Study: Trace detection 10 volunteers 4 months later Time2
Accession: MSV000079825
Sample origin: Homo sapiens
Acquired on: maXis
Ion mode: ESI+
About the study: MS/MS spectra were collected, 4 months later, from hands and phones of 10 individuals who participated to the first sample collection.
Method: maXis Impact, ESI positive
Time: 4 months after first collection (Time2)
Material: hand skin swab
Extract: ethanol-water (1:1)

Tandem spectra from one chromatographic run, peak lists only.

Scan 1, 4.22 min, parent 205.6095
80.9468:36 89.0118:53 99.0794:32 107.0448:33 109.1014:40 111.0769:41 124.1231:52 136.0603:53 147.0402:44 149.0286:26 155.0704:61 163.1027:60 164.0445:37 167.0945:64 171.0279:28 173.0170:44 176.0987:47 176.1569:60 177.0905:39 179.0372:36 181.9759:42 183.0972:31 185.1021:100 187.0719:55 187.1019:38 190.1049:48 192.0424:39 193.0868:31 193.9087:23 194.1022:99 195.1078:44 198.0937:37 199.0388:36 200.9612:39 202.0800:45 203.1095:41

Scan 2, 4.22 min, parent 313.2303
91.0513:39 95.0812:37 105.0710:30 109.1022:71 110.9741:36 110.9993:33 123.0765:35 125.0650:31 125.0949:35 129.0831:38 133.1027:33 139.1115:68 147.1143:30 149.0628:61 150.1003:34 151.1108:31 155.1084:54 159.1114:32 163.0824:34 167.1434:34 173.1310:31 183.0810:32 189.1191:32 195.1050:32 199.1502:35 201.0769:34 202.1762:33 235.0735:34 245.2137:41 251.1110:41 261.1310:40 266.1527:38 277.2195:66 293.2046:32 294.1732:37 295.2323:100

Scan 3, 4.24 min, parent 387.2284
127.0718:72 132.0738:82 137.0675:78 153.0872:79 171.0983:82 175.9114:88 178.0719:79 179.1012:72 181.0443:72 187.0040:90 227.1228:79 249.1093:75 250.0652:79 269.1713:82 274.1046:71 275.1996:99 278.3318:96 282.1634:97 284.2533:72 293.1638:76 305.1077:71 308.1537:81 319.1078:86 329.1979:79 331.0096:81 336.1019:88 340.1348:85 344.1696:72 351.2188:97 357.1461:97 358.1284:71 368.2566:92 378.6781:93 384.7166:89 385.1435:72 385.2654:100

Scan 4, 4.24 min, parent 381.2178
98.0559:28 99.0458:32 107.0798:24 115.0874:17 153.0547:24 177.0589:21 181.0777:17 189.1685:17 196.1378:23 199.1316:21 203.0971:17 223.1006:22 240.2527:18 245.0861:24 249.1030:20 252.1277:26 258.0431:20 259.1057:18 261.1879:17 279.1559:20 307.1692:25 313.0678:28 318.2267:20 319.1220:21 322.2226:22 325.1477:17 329.2015:18 350.6763:22 356.0900:21 365.2522:17 367.2018:29 379.1528:23 379.2043:30 379.2420:17 379.3329:20 381.2226:100

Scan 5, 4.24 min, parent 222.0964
83.0808:71 90.9811:63 95.0502:66 97.0985:49 108.0583:67 130.9995:62 141.9617:66 146.0769:100 147.1251:72 148.0827:76 149.0141:68 159.9637:80 160.0493:29 163.1104:51 182.0592:78 182.0780:55 185.0820:84 195.0773:82 201.0685:76 202.0518:59

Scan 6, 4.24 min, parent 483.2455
91.0513:59 168.0737:61 177.1039:61 183.0838:55 183.1026:54 188.0997:69 193.0312:56 197.1146:78 199.1007:59 201.0488:58 228.1978:55 241.1358:100 269.1778:59 277.1061:57 289.0956:58 294.8257:64 297.0992:60 304.2288:65 324.0830:60 325.0691:59 325.1588:65 338.1373:54 353.9937:61 360.0179:61 365.1944:53 386.1076:57 393.0922:53 397.2503:56 411.2148:54 423.2478:62 456.2166:66 461.6612:69 467.1941:54 480.2191:64 481.2393:76 481.2776:78

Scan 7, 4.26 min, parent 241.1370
112.9874:9 123.0807:12 125.0559:8 127.0446:9 130.0298:3 157.9735:12 159.0434:11 161.0224:10 162.9754:10 167.1359:10 171.0719:11 174.0760:10 175.0568:10 179.1062:10 193.0557:7 208.0590:10 209.0892:12 221.1069:19 221.9749:5 222.1039:12 223.1001:7 223.1299:3 225.1495:9 226.0977:7 230.1137:11 231.1003:12 234.0734:6 237.1129:9 239.2045:7 241.1403:100

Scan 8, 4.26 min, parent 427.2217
81.0721:18 85.0717:15 93.0696:14 95.0461:15 109.0950:15 112.0416:18 123.0852:17 123.1205:18 143.0995:16 185.1169:15 190.0972:20 219.0756:18 221.1602:17 223.1358:16 227.0534:15 227.1284:18 233.0210:14 235.1067:15 239.0783:17 245.1479:15 259.1436:19 265.0528:15 267.1230:14 291.2173:19 307.1407:14 308.1007:16 345.1111:14 351.1043:15 353.1884:16 361.1776:15 377.1530:15 385.1142:22 402.1157:16 407.1801:14 425.2104:37 425.2511:100

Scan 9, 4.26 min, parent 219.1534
75.0470:34 90.9790:29 107.0488:39 109.0988:66 125.9813:54 127.1105:84 128.1147:26 131.0827:31 141.0925:38 145.1184:56 150.0189:32 163.1254:28 173.0848:53 175.1516:29 176.9552:38 179.0423:13 183.9786:36 197.1058:32 198.0206:32 200.9976:58 201.1493:100 201.1782:30 202.1306:15 202.1533:41 209.0938:38 213.0725:30 214.1109:38 216.0958:44

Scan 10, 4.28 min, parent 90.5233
79.0163:100 88.0062:41 88.0230:47 90.5250:62

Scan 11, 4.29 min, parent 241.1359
118.9994:66 125.1094:100 126.9774:67 135.0869:54 147.0814:49 149.0868:51 151.0494:62 155.0925:71 155.1099:75 165.0962:50 170.0608:75 178.1646:72 181.1657:64 185.0627:83 189.0614:79 195.1437:79 196.0845:74 198.1131:75 198.9993:91 206.0886:74 211.0785:83 213.0754:70 213.1074:87 218.9696:63 221.0981:66 221.1188:79 222.1173:64 228.0562:51 228.0832:62 230.1106:66 231.1231:91 237.0853:39 238.1499:8

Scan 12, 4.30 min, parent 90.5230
79.0157:100 79.1660:11 80.4319:18 82.0139:17 88.0231:60 88.5205:15 88.5860:6 90.5205:32

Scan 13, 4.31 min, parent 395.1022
97.0631:50 121.0951:50 123.0412:44 125.0962:53 137.0604:46 161.0630:43 171.1138:42 176.1542:57 205.1158:39 209.1718:44 221.1043:43 226.1310:50 233.0760:46 235.1376:55 235.1712:39 239.0879:50 251.1142:51 253.1462:40 262.1096:41 263.1611:54 270.1614:46 277.1344:45 293.1501:45 297.0785:48 301.1297:40 307.1691:41 333.2473:47 344.1363:41 346.2477:51 365.1223:51 366.0636:77 368.2512:43 377.2347:43 379.2225:90 393.0906:42 393.2216:100

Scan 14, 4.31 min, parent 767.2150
138.0618:5 184.0680:8 197.0754:6 209.1113:5 239.0633:5 289.0854:5 349.1869:6 359.2119:5 365.0651:6 381.2314:5 391.2317:6 393.2226:12 395.1093:100 395.2445:5 396.1112:17 397.1223:6 397.2541:5 422.1633:6 427.2491:6 445.2602:5 505.1634:5 554.0994:6 557.1629:6 567.5886:6 585.1572:5 664.5886:6 677.2183:5 677.3219:5 692.3267:5 694.3810:5 742.8931:5 763.4680:5 764.3922:5 764.4557:9 765.2920:5 765.4639:7

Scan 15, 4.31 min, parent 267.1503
124.1076:56 127.1099:62 133.9652:82 141.0927:70 151.0765:48 161.8065:12 170.0818:100 171.0722:67 206.0461:22 206.0661:50 209.1171:62 212.1094:70 213.1658:55 217.0451:55 221.0836:54 223.2016:37 225.1116:49 230.1139:66 231.1355:56 234.8051:82 236.8283:20 239.0848:56 245.0517:30 245.1016:29 247.0810:67 248.1709:67 249.1407:62 249.9360:52 251.1300:96 251.1962:74 256.0455:66 257.1135:49

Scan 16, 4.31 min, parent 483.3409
111.0706:44 115.0733:44 117.0929:100 122.0299:53 123.0433:43 161.0958:43 163.0601:59 175.1340:94 181.1258:41 187.1481:47 191.0701:40 200.0932:46 211.1019:56 221.0865:57 228.0625:44 231.1143:47 233.1684:43 233.1915:44 239.1406:43 251.1710:51 267.1635:43 270.7932:40 281.1712:43 306.1584:40 329.0766:50 338.2580:45 388.1436:45 410.1539:41 410.7345:47 419.2323:43 439.2332:43 445.1258:64 451.3070:44 458.1824:47 481.2737:98 481.8384:54

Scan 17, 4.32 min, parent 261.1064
155.0060:56 161.0302:50 187.0638:47 187.1291:36 209.1056:100 214.1753:31 228.1076:94 230.0988:21 232.1320:64 239.1064:69 241.1264:86 243.1239:47 249.1092:64 259.0671:70

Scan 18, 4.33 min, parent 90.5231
79.0163:100 79.0615:4 80.9915:17 88.0229:28

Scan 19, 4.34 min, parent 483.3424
95.0578:41 99.0813:35 112.0795:48 117.0910:89 119.0926:37 123.0521:41 125.0960:39 137.0613:42 155.1025:35 157.1242:43 163.0593:35 175.0332:37 175.1291:93 175.1488:39 182.0696:41 193.0171:35 194.1108:43 209.1251:35 233.1702:37 246.1649:45 251.1362:38 252.1620:37 265.0982:37 268.1530:41 315.1272:35 325.1834:41 339.1843:40 355.1473:38 365.1827:37 438.2489:47 446.2387:41 460.1351:42 463.1969:38 466.1962:40 481.2318:70 481.2708:100

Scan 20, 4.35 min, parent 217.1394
83.0842:7 91.8714:5 93.0688:7 97.0997:39 105.0707:5 107.0841:14 108.0881:7 109.0720:5 109.1011:6 111.0801:4 112.9873:5 117.0735:6 119.0514:5 124.0829:4 125.0949:59 126.0994:8 127.1073:5 129.0964:6 135.0791:16 143.1031:4 145.0368:7 149.0599:5 153.0896:21 153.1198:5 154.0934:10 155.0998:6 171.1009:6 171.1383:20 172.1381:5 176.0772:6 177.1272:5 189.1116:11 189.1652:5 199.1323:100 200.1381:11 206.1341:4

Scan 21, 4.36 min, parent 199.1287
83.0861:18 93.0669:32 97.1001:58 107.0843:79 109.1043:21 125.0947:100 139.0900:12 153.0915:24 166.0769:30 171.1380:48 172.1366:20 173.1501:19 181.1307:18 184.0783:19 188.0882:27 199.1291:23

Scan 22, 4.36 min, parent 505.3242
130.0592:43 133.0817:47 136.0484:42 161.1308:37 171.1004:41 195.1351:39 212.1495:37 216.9273:40 218.0926:37 237.0912:42 247.1617:38 261.0500:49 265.1520:42 267.1206:40 293.1357:37 293.1800:45 297.1361:40 305.2216:37 315.1974:37 341.1771:46 359.1639:37 359.2242:40 368.7585:42 379.9484:42 387.6841:47 387.7272:37 395.6996:45 397.2015:42 413.2381:46 427.1206:46 428.2278:42 434.2619:38 458.7566:54 467.7392:46 477.1479:44 503.2975:100

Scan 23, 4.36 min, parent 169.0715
97.1080:80 105.0279:62 112.0204:69 114.0326:54 123.0431:83 125.0981:55 129.0150:54 132.0368:69 133.1024:69 137.0578:79 139.0079:54 141.9613:60 144.0485:61 146.0211:100 146.0558:95 150.0578:70 153.0149:70 153.0568:60 155.0665:91 158.0559:76 164.0645:85 167.0748:99

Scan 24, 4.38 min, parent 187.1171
101.9667:8 128.9586:4 133.0980:7 141.0854:10 165.0221:6 165.9540:5 168.1095:7 184.7813:1 187.1203:100

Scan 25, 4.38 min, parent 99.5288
79.0173:80 87.0008:70 97.0081:100 98.0065:62

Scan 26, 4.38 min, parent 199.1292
83.0861:41 87.0454:35 93.0677:23 97.1001:100 101.0943:32 107.0858:32 111.0578:32 125.0953:75 135.0776:30 135.9441:38 140.0825:43 146.9608:46 153.0943:30 153.1924:4 155.0083:13 158.1487:41 166.0706:62 171.1430:53 177.0268:20 181.1190:39 189.0939:43 190.0972:43 191.0589:34 199.1327:36

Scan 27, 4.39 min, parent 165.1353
82.0643:19 93.0696:15 96.0807:19 107.0570:21 111.1133:74 111.1355:17 112.1217:15 129.0671:18 131.0577:21 135.1008:17 136.0834:20 137.8957:7 138.1249:74 143.9938:20 148.1187:17 156.1398:20 165.1374:100

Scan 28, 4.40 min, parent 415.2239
107.0879:13 113.0911:15 119.0428:12 125.0955:30 126.9617:13 135.0811:17 151.0372:13 153.0904:15 167.1046:14 171.1014:36 175.0753:17 189.1082:19 190.1850:14 191.0693:15 191.1111:13 199.1312:12 203.0031:17 205.0842:14 227.1300:41 235.0946:13 245.0607:16 263.0759:14 267.1176:14 268.0911:14 271.1433:19 300.0803:13 305.0794:13 308.1706:15 333.1234:12 335.7001:12 352.1158:17 355.1623:13 379.1539:14 395.2014:16 413.2650:26 415.2278:100

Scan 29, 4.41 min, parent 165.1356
82.0679:42 96.0870:24 111.1153:67 118.9712:23 119.9719:13 121.0994:18 125.9836:28 129.8370:7 138.1294:100 143.9985:38 152.0859:19 165.1362:52

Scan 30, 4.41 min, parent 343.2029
105.0341:73 105.0688:65 125.0871:70 130.1229:75 149.0673:57 149.1329:86 153.0200:72 184.0758:71 193.1194:62 207.0841:81 215.1314:56 217.1445:70 220.0635:77 224.0763:65 226.2115:61 228.0592:68 245.0638:65 249.1215:91 254.0999:100 261.2175:61 273.0935:85 275.1166:77 279.1987:63 283.0797:76 289.1758:57 291.1053:72 297.0987:57 299.1502:72 301.1328:57 304.1346:87 307.0257:65 307.1966:89 325.1453:75 325.2228:59 333.6975:71 341.2671:78

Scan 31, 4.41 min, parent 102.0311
78.9483:8 78.9801:5 79.0172:63 79.0394:6 79.0986:11 82.0228:11 82.0391:7 88.0228:100 88.0659:6 89.0417:4 90.9999:6 91.0295:20 97.0277:46 100.0318:15 102.0310:13

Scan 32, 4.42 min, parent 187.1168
106.8985:60 127.1254:73 139.0220:69 141.0830:60 141.9780:47 143.0067:17 146.9559:53 155.0702:65 162.9690:75 162.9906:92 163.0643:100 163.1161:73 163.9584:79 164.0340:23 169.0242:51 175.8292:25 179.0717:89 179.9595:57 181.1282:64 182.9865:55

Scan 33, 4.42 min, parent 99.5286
79.0159:100 84.9854:38 88.0248:55 88.9947:51 97.0120:27

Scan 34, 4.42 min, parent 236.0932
97.0995:33 113.0952:11 135.0799:12 140.0070:12 146.0693:16 157.0542:18 163.0770:14 165.0220:14 171.1083:16 178.1194:13 181.0505:15 189.1160:20 193.0833:15 195.0963:15 209.0476:35 213.1044:17 214.1050:16 216.0811:17 217.0916:21 218.1427:12 219.1491:17 226.0977:18 226.1545:18 227.0557:17 228.0651:12 231.0473:13 232.0497:11 236.0961:100

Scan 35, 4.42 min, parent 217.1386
93.0676:27 97.1022:53 107.0817:32 125.0929:67 129.9821:32 135.0752:42 153.0895:27 153.2022:4 161.0577:43 163.1380:32 166.9991:20 177.0081:31 178.0477:27 181.1764:36 187.0689:46 188.0801:8 189.0996:53 198.0905:7 199.1347:100 200.1407:39 207.0840:7

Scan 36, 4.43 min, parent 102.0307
79.0162:85 79.1075:14 82.0192:8 84.8863:8 84.9615:12 88.0222:100 91.0283:5 92.0356:7 97.0284:61 100.0325:27

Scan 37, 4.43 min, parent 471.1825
95.0500:16 129.0558:12 155.1073:17 165.0936:13 171.0914:14 181.0826:13 191.1083:17 198.0737:17 209.0487:17 213.1102:15 227.0580:32 227.1223:13 228.0597:15 231.1333:13 234.0977:16 241.1445:17 244.1082:14 269.1478:14 283.1743:13 292.2064:18 299.1409:17 302.0927:19 317.1218:13 335.1933:15 374.1749:13 392.1291:13 394.6673:14 423.1911:16 435.2747:13 446.9408:13 451.2839:14 453.2343:15 455.2647:15 469.2657:38 469.3723:14 471.1864:100

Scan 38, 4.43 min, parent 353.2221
154.0088:25 165.1345:30 184.0959:33 192.9340:28 193.0999:33 199.1901:33 207.0096:28 212.2279:22 215.0934:27 219.2493:21 223.1298:27 227.1373:30 231.1320:21 239.0413:26 239.1183:22 245.0793:27 250.1433:26 261.0437:33 263.0799:22 267.0915:24 267.1567:27 271.1629:41 275.2387:24 290.1619:31 290.2229:26 302.1523:31 317.1192:27 317.2007:27 318.2661:28 319.2457:22 320.2529:25 335.2297:28 336.2600:32 337.1930:23 346.8139:22 351.2155:100

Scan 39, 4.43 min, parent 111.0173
79.0172:62 88.0173:43 91.0242:66 97.0088:33 99.0109:70 100.0169:100 100.1320:29 101.0102:52 101.8802:30 109.0184:56

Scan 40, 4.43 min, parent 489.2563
97.1002:41 118.0957:42 135.0799:46 163.1143:44 165.0552:38 185.1168:40 209.1156:48 218.1045:38 227.1248:93 228.1275:67 236.0811:46 245.1377:99 246.1367:56 249.1119:64 263.0799:46 279.1653:44 288.0638:44 289.1728:44 290.1416:52 301.1653:59 326.1422:36 326.1709:42 333.2140:55 338.1659:38 339.2244:36 352.1006:43 397.2613:37 414.1249:36 416.7048:42 451.3231:42 454.2495:59 471.2626:100 473.1917:36 473.2666:43 483.6566:44 486.1415:38
